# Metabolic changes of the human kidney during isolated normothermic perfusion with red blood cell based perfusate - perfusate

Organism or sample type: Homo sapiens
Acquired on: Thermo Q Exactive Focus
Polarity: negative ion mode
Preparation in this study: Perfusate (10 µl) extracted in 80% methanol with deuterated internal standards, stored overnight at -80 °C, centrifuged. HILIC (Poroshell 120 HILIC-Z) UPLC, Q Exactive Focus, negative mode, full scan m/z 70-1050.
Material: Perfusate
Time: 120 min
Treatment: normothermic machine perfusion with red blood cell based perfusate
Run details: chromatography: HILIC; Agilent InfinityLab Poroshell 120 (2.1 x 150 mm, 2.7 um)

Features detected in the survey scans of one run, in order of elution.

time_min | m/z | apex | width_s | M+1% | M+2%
12.80 | 134.865 | 4.6e4 | 8 | - | -
12.80 | 158.127 | 4.5e4 | 2 | - | -
12.80 | 227.101 | 2.9e4 | 3 | - | -
12.80 | 86.974 | 2.8e4 | 3 | - | -
12.80 | 129.005 | 2.8e4 | 2 | - | -
12.80 | 232.915 | 5.3e4 | 18 | - | -
12.80 | 220.944 | 5.0e4 | 14 | - | -
12.81 | 272.922 | 5.9e4 | 8 | - | -
12.81 | 76.979 | 5.8e4 | 4 | - | -
12.81 | 254.961 | 4.1e4 | 22 | - | -
12.81 | 96.986 | 3.2e4 | 6 | - | -
12.82 | 141.052 | 1.0e5 | 7 | - | -
12.82 | 254.371 | 5.7e4 | 5 | - | -
12.82 | 452.064 | 5.3e4 | 11 | - | -
12.82 | 311.085 | 4.9e4 | 14 | - | -
12.82 | 250.939 | 3.4e4 | 6 | - | -
12.82 | 296.913 | 2.9e4 | 5 | - | -
12.82 | 703.949 | 2.9e4 | 6 | - | -
12.83 | 466.013 | 1.3e5 | 27 | - | -
12.83 | 156.012 | 4.9e4 | 5 | - | -
12.83 | 147.049 | 4.3e4 | 15 | - | -
12.83 | 474.045 | 3.6e4 | 6 | - | -
12.83 | 514.843 | 3.5e4 | 11 | - | -
12.83 | 118.969 | 2.8e4 | 3 | - | -
12.83 | 174.894 | 2.6e5 | 6 | - | -
12.83 | 140.982 | 8.2e4 | 5 | - | -
12.83 | 187.097 | 3.3e4 | 2 | - | -
12.84 | 98.967 | 6.6e4 | 20 | - | -
12.84 | 130.060 | 3.7e4 | 11 | - | -
12.84 | 293.926 | 5.7e4 | 6 | - | -
12.84 | 76.979 | 5.5e4 | 2 | - | -
12.84 | 162.978 | 3.8e4 | 6 | - | -
12.85 | 132.868 | 8.7e4 | 19 | - | -
12.85 | 315.253 | 3.9e4 | 6 | - | -
12.85 | 402.999 | 3.5e4 | 2 | - | -
12.85 | 306.876 | 3.1e4 | 2 | - | -
12.85 | 206.949 | 2.9e4 | 4 | - | -
12.85 | 280.921 | 2.6e5 | 34 | - | -
12.85 | 506.006 | 1.5e5 | 34 | - | -
12.85 | 134.973 | 1.4e5 | 31 | - | -
12.85 | 197.014 | 6.8e4 | 16 | - | -
12.85 | 119.070 | 5.8e4 | 9 | - | -
12.85 | 354.891 | 4.7e4 | 13 | - | -
12.85 | 164.011 | 4.2e4 | 2 | - | -
12.85 | 256.905 | 3.8e4 | 12 | - | -
12.85 | 658.774 | 3.3e4 | 8 | - | -
12.86 | 175.020 | 2.4e5 | 11 | - | -
12.86 | 174.891 | 5.5e4 | 1 | - | -
12.86 | 179.056 | 3.4e4 | 8 | - | -
12.86 | 128.004 | 7.3e4 | 6 | - | -
12.86 | 171.027 | 4.4e4 | 3 | - | -
12.86 | 135.030 | 3.8e4 | 6 | - | -
12.87 | 119.000 | 4.7e4 | 6 | - | -
12.87 | 116.962 | 2.9e4 | 11 | - | -
12.87 | 486.020 | 3.6e4 | 12 | - | -
12.87 | 269.248 | 2.9e4 | 8 | - | -
12.88 | 308.900 | 3.3e4 | 24 | - | -
12.88 | 161.108 | 3.1e4 | 3 | - | -
12.89 | 175.016 | 2.1e5 | 3 | - | -
12.89 | 282.957 | 3.1e4 | 4 | - | -
12.89 | 149.108 | 3.0e4 | 11 | - | -
12.89 | 243.135 | 3.5e4 | 6 | - | -
12.89 | 605.955 | 3.5e4 | 27 | - | -
12.90 | 140.970 | 2.1e5 | 3 | - | -
12.90 | 681.967 | 4.8e4 | 12 | - | -
12.90 | 131.035 | 3.4e4 | 8 | - | -
12.90 | 304.078 | 3.3e4 | 4 | - | -
12.90 | 169.086 | 2.9e4 | 6 | - | -
12.90 | 115.007 | 2.1e5 | 1 | - | -
12.91 | 178.963 | 5.1e4 | 7 | - | -
12.91 | 165.951 | 7.3e4 | 10 | - | -
12.91 | 116.035 | 4.2e4 | 15 | - | -
12.92 | 164.011 | 5.6e4 | 17 | - | -
12.92 | 156.894 | 4.3e4 | 10 | - | -
12.92 | 158.127 | 3.9e4 | 26 | - | -
12.93 | 161.045 | 2.5e5 | 17 | - | -
12.93 | 115.007 | 2.4e5 | 3 | - | -
12.93 | 186.077 | 1.0e5 | 17 | - | -
12.93 | 103.003 | 8.7e4 | 38 | - | -
12.93 | 162.041 | 6.9e4 | 9 | - | -
12.93 | 158.046 | 6.7e4 | 21 | - | -
12.93 | 166.957 | 3.2e4 | 2 | - | -
12.93 | 161.071 | 3.2e4 | 5 | - | -
12.93 | 308.060 | 1.5e5 | 27 | - | -
12.93 | 239.016 | 1.1e5 | 5 | - | -
12.93 | 229.119 | 8.9e4 | 16 | - | -
12.93 | 176.064 | 7.2e4 | 12 | - | -
12.93 | 125.900 | 5.1e4 | 7 | - | -
12.93 | 158.969 | 4.4e4 | 34 | - | -
12.94 | 157.050 | 1.4e5 | 18 | - | -
12.94 | 235.953 | 5.5e4 | 5 | - | -
12.94 | 191.055 | 6.9e4 | 12 | - | -
12.94 | 115.003 | 4.9e4 | 11 | - | -
12.94 | 132.030 | 3.9e4 | 8 | - | -
12.94 | 140.009 | 3.3e4 | 2 | - | -
12.94 | 151.040 | 3.0e4 | 6 | - | -
12.95 | 163.024 | 1.3e5 | 8 | - | -
12.95 | 138.936 | 3.3e4 | 10 | - | -
12.95 | 272.883 | 3.2e4 | 8 | - | -
12.95 | 247.990 | 1.9e5 | 4 | - | -
